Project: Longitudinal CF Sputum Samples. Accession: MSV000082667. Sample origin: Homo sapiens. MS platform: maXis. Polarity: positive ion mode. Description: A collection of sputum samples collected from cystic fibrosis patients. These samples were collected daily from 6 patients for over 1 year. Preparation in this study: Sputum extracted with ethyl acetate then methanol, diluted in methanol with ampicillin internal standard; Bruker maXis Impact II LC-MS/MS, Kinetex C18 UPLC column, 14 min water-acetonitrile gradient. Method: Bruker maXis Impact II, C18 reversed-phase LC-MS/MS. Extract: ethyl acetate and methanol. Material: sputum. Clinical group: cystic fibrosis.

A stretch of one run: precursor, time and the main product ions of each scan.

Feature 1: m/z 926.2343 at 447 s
# m/z, Intensität
924.0178, 1205
923.4956, 590
923.0229, 3708
922.0128, 10000
904.9828, 698
900.6375, 781
882.5602, 806
870.1270, 756
845.1830, 623
824.5789, 673
808.5906, 665
802.9855, 648
796.8111, 1056
792.4294, 748
780.5803, 549
724.5419, 632
681.9327, 1322
673.3522, 598
647.3961, 972
633.8365, 590
605.3040, 831
585.5175, 590
541.5241, 856
480.3406, 557
480.2908, 798
447.2016, 623
447.0808, 665
407.1960, 573
337.2692, 707
324.1692, 598
277.0676, 815
254.1226, 731
246.3112, 731
245.1828, 2485
204.0922, 765
128.0813, 1429

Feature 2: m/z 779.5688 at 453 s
# m/z, Intensität
779.5728, 760
776.5905, 490
775.5441, 497
642.5892, 907
641.5819, 1636
640.5702, 967
639.5697, 1525
637.5480, 1162
636.5364, 573
633.3370, 513
627.2579, 450
592.5494, 1042
591.5708, 1409
591.5347, 645
510.2928, 688
484.2685, 442
466.3332, 533
446.3352, 434
444.3333, 434
421.3300, 545
420.3214, 1182
418.2988, 446
392.2864, 907
392.2027, 446
391.2853, 549
389.2950, 840
387.2872, 2683
385.2735, 521
362.2708, 760
361.2751, 2703
339.2933, 517
337.2710, 1266
293.2047, 458
203.1814, 621
184.1109, 529
184.0739, 10000

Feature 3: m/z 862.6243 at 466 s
# m/z, Intensität
860.5234, 879
858.5941, 698
826.6827, 661
799.5021, 1114
792.5628, 652
676.5308, 815
606.5519, 887
605.8160, 598
605.5521, 3750
604.5375, 2147
603.5286, 3977
603.4436, 607
602.5122, 2156
601.5138, 3135
600.4898, 743
599.5068, 1014
521.5042, 661
520.5145, 969
504.3592, 969
442.2107, 598
391.3863, 743
389.2970, 833
387.2879, 743
361.2799, 960
341.3001, 1005
339.2884, 996
313.2751, 1078
299.2599, 1177
294.0176, 616
265.2756, 743
256.0837, 824
184.0739, 10000
171.1476, 643
168.0708, 598
146.9866, 761
107.0681, 779

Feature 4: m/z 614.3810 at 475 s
# m/z, Intensität
521.5081, 1837
520.5065, 6226
504.5135, 1213
503.4955, 1122
502.4960, 2571
491.4969, 470
490.4984, 1002
366.1378, 2708
282.2805, 577
266.2758, 461
265.2753, 1788
264.2691, 10000
252.2711, 637
205.0881, 629
204.0879, 5264
186.0766, 2502
169.0715, 668
168.0665, 4946
144.0661, 1230
140.0659, 410
139.0615, 757
138.0562, 9629
126.0581, 859

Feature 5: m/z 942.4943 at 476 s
# m/z, Intensität
940.5275, 516
939.2122, 465
911.0384, 482
864.6188, 499
862.6144, 499
845.6144, 590
844.6243, 754
796.9228, 420
756.6830, 459
711.0982, 561
691.3113, 442
684.5015, 471
682.5826, 527
659.2328, 488
658.2430, 2131
657.2334, 4919
621.6026, 555
602.5750, 471
570.2228, 714
569.2020, 425
528.1958, 595
521.5294, 1304
520.5054, 2839
502.4906, 612
472.1585, 448
454.3835, 482
440.3352, 488
401.2640, 567
366.1410, 10000
292.1014, 3877
274.0981, 1185
264.2763, 448
204.0866, 4143
186.0786, 618
184.0685, 567
138.0597, 1775

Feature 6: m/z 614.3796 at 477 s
# m/z, Intensität
521.5110, 2798
520.5058, 6387
505.5067, 670
504.5092, 500
503.4864, 445
502.4992, 2032
490.4996, 612
366.1357, 3586
282.2738, 1399
265.2735, 1912
264.2675, 6704
252.2663, 803
205.0869, 482
204.0873, 5044
186.0763, 2595
169.0685, 402
168.0666, 7085
144.0786, 497
139.0580, 547
138.0569, 10000

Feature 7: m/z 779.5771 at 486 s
# m/z, Intensität
779.5711, 576
776.6483, 569
776.5508, 982
642.5854, 748
641.5837, 1692
640.5660, 1339
639.5708, 2224
638.5646, 645
637.5525, 1076
633.3620, 541
605.5513, 695
592.5686, 1088
591.5678, 1235
591.5369, 948
528.3912, 419
461.2789, 428
446.3416, 767
420.3233, 1301
418.3051, 792
393.3127, 416
392.2905, 1567
389.3056, 1339
388.2937, 942
387.2882, 2064
385.2730, 613
362.2763, 1223
361.2735, 7236
339.2957, 1626
337.2738, 1329
185.0794, 938
184.0742, 10000
125.0002, 516
86.0984, 645

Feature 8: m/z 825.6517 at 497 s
# m/z, Intensität
825.6509, 956
823.6419, 1257
822.6337, 1731
821.6234, 1110
185.0780, 1752
184.0729, 10000

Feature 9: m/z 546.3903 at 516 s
# m/z, Intensität
546.3859, 2791
528.4066, 510
473.3510, 795
472.3508, 1321
437.2458, 698
394.4000, 585
393.3992, 862
392.3846, 1770
388.2751, 825
387.3202, 533
376.3817, 563
375.3795, 3337
374.3751, 10000
337.2386, 615
306.3120, 488
305.2011, 645
303.9736, 458
290.2787, 570
273.1689, 563
217.1206, 488
202.1059, 518
189.1653, 615
185.0769, 593
184.0733, 1500
177.0893, 503
170.1887, 743
155.0136, 623
121.0808, 757
119.0982, 743
109.0633, 443
98.9952, 833
94.0693, 563
91.0586, 623

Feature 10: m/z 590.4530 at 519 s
# m/z, Intensität
590.4474, 6353
588.4455, 416
185.0742, 698
184.0749, 10000
125.0017, 1462
105.1156, 633
104.1104, 9365
86.0990, 681

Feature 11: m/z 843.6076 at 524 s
# m/z, Intensität
843.5976, 936
785.5388, 1094
784.5247, 1135
783.5323, 1711
659.5853, 651
185.0766, 499
184.0746, 10000

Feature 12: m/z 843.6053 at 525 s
# m/z, Intensität
843.6054, 963
784.5364, 858
783.5292, 1656
659.5328, 543
656.5636, 578
655.5838, 409
655.5506, 640
185.0804, 465
184.0747, 10000

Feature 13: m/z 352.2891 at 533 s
# m/z, Intensität
265.2727, 2297
264.2696, 7661
237.0736, 475
222.2292, 488
185.0776, 659
184.1399, 443
184.0744, 10000
125.0056, 1240
86.1170, 649

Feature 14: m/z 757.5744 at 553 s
# m/z, Intensität
184.0743, 10000

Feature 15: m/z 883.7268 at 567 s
# m/z, Intensität
880.6989, 1013
879.7134, 695
185.0786, 1417
184.0749, 10000

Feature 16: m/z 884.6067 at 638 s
# m/z, Intensität
884.6082, 7476
881.7511, 844
881.6499, 536
881.5773, 665
880.7343, 1129
828.5247, 479
818.6436, 536
700.6060, 568
677.5550, 511
513.2183, 714
282.0388, 463
185.0817, 836
184.0738, 10000

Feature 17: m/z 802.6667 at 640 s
# m/z, Intensität
747.4945, 707
623.4998, 612
185.0770, 1213
184.0738, 10000
146.9847, 600

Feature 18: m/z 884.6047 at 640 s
# m/z, Intensität
884.6027, 10000
880.7336, 490
309.1266, 545
305.9794, 469
283.2671, 448
185.0805, 648
184.0747, 6509
173.1202, 455

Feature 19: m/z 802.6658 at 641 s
# m/z, Intensität
802.6600, 421
747.4903, 1406
623.4991, 1082
185.0768, 653
184.0749, 10000
146.9833, 724

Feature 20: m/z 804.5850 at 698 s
# m/z, Intensität
804.5870, 567
802.5252, 646
761.5398, 571
750.5029, 965
749.5040, 5190
748.4896, 2058
747.4879, 4524
667.6044, 443
625.5102, 3589
624.8159, 425
624.4960, 1510
623.4970, 5161
619.4622, 611
603.5366, 2319
602.5117, 1018
601.5118, 1593
526.3113, 748
524.3054, 509
467.2414, 474
465.2431, 553
442.2990, 514
387.3107, 407
386.2926, 518
361.2715, 996
330.2829, 536
265.2518, 602
233.1929, 443
189.1678, 425
186.0778, 461
185.0792, 1611
184.0734, 10000
164.9989, 584
164.0068, 934
146.9822, 4763
120.9680, 469
95.0893, 664

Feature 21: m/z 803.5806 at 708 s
# m/z, Intensität
761.6276, 518
748.5003, 916
747.4761, 1351
663.5912, 601
642.6039, 402
638.5469, 426
623.4981, 2234
612.8530, 402
601.5152, 494
502.3585, 494
465.2353, 455
441.2436, 499
387.2906, 645
361.2694, 746
290.0794, 455
287.2444, 470
184.0740, 10000
164.0125, 882
146.9848, 1439
123.1230, 436
113.0662, 494
81.0739, 402

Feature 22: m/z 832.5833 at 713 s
# m/z, Intensität
832.5764, 5122
830.6976, 598
830.5472, 511
829.6965, 491
793.5820, 612
775.6860, 538
775.5363, 3821
774.5134, 1500
773.5813, 1002
773.5121, 5176
772.6348, 457
772.5460, 484
768.5932, 686
653.5535, 726
652.5616, 464
651.5256, 2206
650.5308, 2085
649.5195, 3779
646.4854, 679
629.5599, 881
628.5385, 1445
627.5266, 1729
485.2861, 659
472.3601, 525
362.2752, 598
361.2678, 1708
299.0634, 592
211.0769, 545
186.0810, 619
185.0764, 908
184.0737, 10000
182.0221, 565
162.9642, 713
151.1591, 471
146.9849, 3733
129.0562, 706

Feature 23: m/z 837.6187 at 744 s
# m/z, Intensität
837.6085, 732
835.6093, 1251
834.6010, 793
833.5726, 459
782.5266, 502
776.5244, 680
775.5151, 1013
653.5385, 476
599.5322, 403
184.1455, 537
184.0739, 10000
146.9839, 1844
116.0713, 507

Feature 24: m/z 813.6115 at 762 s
# m/z, Intensität
813.6130, 450
811.6008, 1495
810.5848, 1525
758.5156, 1393
757.5108, 3091
633.5116, 1035
627.5242, 482
185.0754, 767
184.0742, 10000
146.9837, 1127

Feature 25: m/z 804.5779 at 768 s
# m/z, Intensität
804.5699, 968
802.6508, 599
801.5458, 703
800.5785, 696
791.5898, 529
763.5703, 836
761.5272, 654
758.5079, 536
750.5095, 1532
749.5070, 4526
748.4868, 1686
747.4963, 3970
743.4999, 940
662.5386, 550
659.5325, 620
625.5204, 5894
624.4907, 696
623.5038, 1790
621.4911, 529
603.5379, 1782
602.5308, 836
601.5204, 1240
585.5461, 543
465.2296, 884
389.3030, 662
364.2906, 634
361.3500, 947
361.2715, 752
243.2180, 592
184.0753, 10000
164.9975, 856
146.9843, 5815
137.0599, 690
120.9691, 529
95.0900, 634
81.0742, 1274

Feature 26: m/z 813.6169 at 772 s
# m/z, Intensität
813.6224, 457
811.6005, 594
810.5985, 1053
809.5746, 779
758.5167, 1071
757.5112, 3135
751.5106, 455
750.4987, 410
634.5239, 483
633.5193, 997
627.5352, 541
626.5107, 589
185.0768, 637
184.0743, 10000
146.9844, 1459

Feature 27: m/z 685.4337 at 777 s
# m/z, Intensität
685.4330, 10000
665.4607, 350
586.3803, 345
553.3500, 379
552.3171, 401
369.3638, 385
339.2771, 424
338.2812, 452
319.2268, 373
255.1167, 328
191.1079, 469
184.0720, 390
184.0329, 480
181.0846, 435
179.1085, 385

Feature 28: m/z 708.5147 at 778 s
# m/z, Intensität
706.5606, 750
705.5447, 529
667.4535, 622
664.4595, 3223
663.4548, 7988
609.3959, 938
608.3915, 3972
607.4709, 503
607.3932, 10000
565.5344, 690
553.3416, 494
552.3338, 5552
551.3956, 716
551.3281, 7476
537.2940, 520
524.5107, 537
496.2672, 4365
495.4380, 614
495.2694, 6709
491.3105, 503
362.2771, 486
339.2872, 520
313.2664, 682
252.2653, 699
193.0841, 1483
186.0844, 657
185.0754, 1381
184.0756, 3079
98.9874, 511

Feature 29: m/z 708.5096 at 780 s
# m/z, Intensität
706.9130, 408
706.5887, 429
665.4597, 1072
664.4518, 4602
663.4540, 8579
632.6013, 458
610.3945, 404
609.4075, 697
608.3955, 3699
607.3940, 10000
554.3440, 441
553.3369, 668
552.3333, 3208
551.4119, 404
551.3268, 8037
496.3475, 425
496.2721, 1464
495.2646, 6123
440.2057, 532
439.2013, 1039
195.0973, 458
184.0744, 3960
129.0589, 441
95.0890, 495

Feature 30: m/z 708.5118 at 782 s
# m/z, Intensität
665.4630, 1111
664.4547, 3298
663.4560, 9292
609.3996, 901
608.3932, 3735
607.3908, 9736
553.3410, 484
552.3342, 3311
551.3291, 10000
496.2726, 2408
495.2671, 5879
439.2014, 699
184.0726, 1660

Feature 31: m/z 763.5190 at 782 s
# m/z, Intensität
760.5923, 757
706.4845, 443
705.4857, 1127
625.5153, 464
185.0785, 1268
184.0744, 10000
146.9833, 796
101.0741, 1278

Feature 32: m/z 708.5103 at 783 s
# m/z, Intensität
665.4529, 1068
664.4583, 3074
663.4515, 7446
609.3933, 909
608.3942, 3682
607.3892, 10000
553.3329, 846
552.3318, 2920
551.3259, 8413
496.2693, 2356
495.2641, 7256
439.2017, 888
184.0757, 1763

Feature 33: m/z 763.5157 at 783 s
# m/z, Intensität
760.5964, 425
705.4808, 1115
184.0744, 10000
146.9853, 557
101.0741, 2568

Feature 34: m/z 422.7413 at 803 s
# m/z, Intensität
389.0403, 1071
359.1714, 1376
355.1946, 1454
353.1803, 1503
351.1620, 1051
341.1943, 1385
339.2176, 1041
337.1809, 2063
336.1722, 1532
335.1644, 10000
333.1479, 2681
331.2121, 1561
331.1424, 1179
308.2920, 1228
295.9612, 2299
283.9577, 2318
283.1182, 1837
281.1151, 1425
265.2577, 1169
256.0067, 1366
252.9529, 1405
251.9869, 1287
246.0176, 1090
215.0361, 1218
195.9776, 1061
188.9178, 1267
184.0718, 1788
183.0457, 1031
183.0027, 1022
181.0282, 3801
163.0166, 2908
151.0185, 1041
135.1173, 1199
99.9636, 1110
97.1099, 1503
86.0981, 1964

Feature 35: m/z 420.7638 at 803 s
# m/z, Intensität
407.2839, 956
403.1620, 977
359.2574, 1794
357.2226, 1361
355.1883, 4309
354.1829, 1272
353.1805, 1686
351.1575, 3550
344.8622, 996
339.2202, 1203
339.1809, 1223
337.1822, 1903
336.1581, 1932
335.1661, 10000
333.1545, 1627
332.1322, 927
296.9667, 1065
283.9651, 1973
278.1441, 1046
257.9572, 1006
256.0020, 1016
232.9297, 1233
227.0530, 1124
224.0660, 1134
215.0103, 1065
211.9389, 3303
211.0299, 1223
189.0024, 1311
184.0732, 1351
179.0091, 1183
163.0202, 3105
140.9660, 908
128.9641, 1046
125.0018, 3008
97.1048, 1036
86.1002, 917

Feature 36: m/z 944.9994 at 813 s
# m/z, Intensität
943.4984, 10000
837.5484, 5701
835.6193, 4608
833.2258, 8359
825.7161, 6329
825.0223, 5000
807.4658, 5858
803.8262, 8668
779.4355, 5468
775.4307, 6638
742.6954, 8749
738.7479, 6719
699.4658, 6562
689.7627, 5701
658.4056, 6405
637.2511, 4532
622.0187, 5544
616.7777, 5468
613.3020, 7575
605.5439, 6638
570.2663, 6172
536.8235, 4922
491.2054, 7266
366.1505, 5387
363.1971, 6405
361.2028, 5934
361.1446, 5000
291.9715, 8749
281.9738, 5858
213.1582, 9686
177.9762, 6405
161.1053, 6091
95.0950, 8359

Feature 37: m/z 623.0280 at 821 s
# m/z, Intensität
623.0315, 10000
558.0157, 3828
553.5071, 3587
543.6917, 3967
540.0145, 8900
500.8341, 2241
493.1040, 3209
491.9452, 2828
491.2529, 2276
478.0539, 2241
477.9840, 3002
476.8489, 3174
474.9954, 2346
459.0071, 2657
455.9811, 2759
445.6985, 2759
427.3136, 3380
424.8250, 2726
415.9734, 1966
409.8791, 2415
400.8513, 2139
398.2207, 1966
391.4574, 2208
386.8538, 2346
382.9113, 2346
367.1131, 2346
361.2115, 2311
329.9943, 3276
313.0866, 2070
287.9482, 2517
248.1203, 2139
246.9857, 2485
244.1519, 2001
192.9582, 2415

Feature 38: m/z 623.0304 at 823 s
# m/z, Intensität
623.0317, 10000
617.0278, 1314
589.6595, 1171
580.2152, 1786
559.0102, 1355
558.0043, 1520
547.8234, 1602
543.8083, 1848
540.0016, 4599
502.3695, 1335
489.8256, 1828
470.3041, 1498
469.7871, 2567
468.3944, 1580
460.9106, 1232
458.8571, 1294
437.8036, 1498
436.3801, 1684
429.9890, 1890
429.1820, 2649
419.4348, 1622
417.8950, 1253
412.9289, 2279
375.9611, 1171
373.9911, 1664
361.3431, 1828
170.9431, 1520
132.9887, 2135
132.1062, 1746
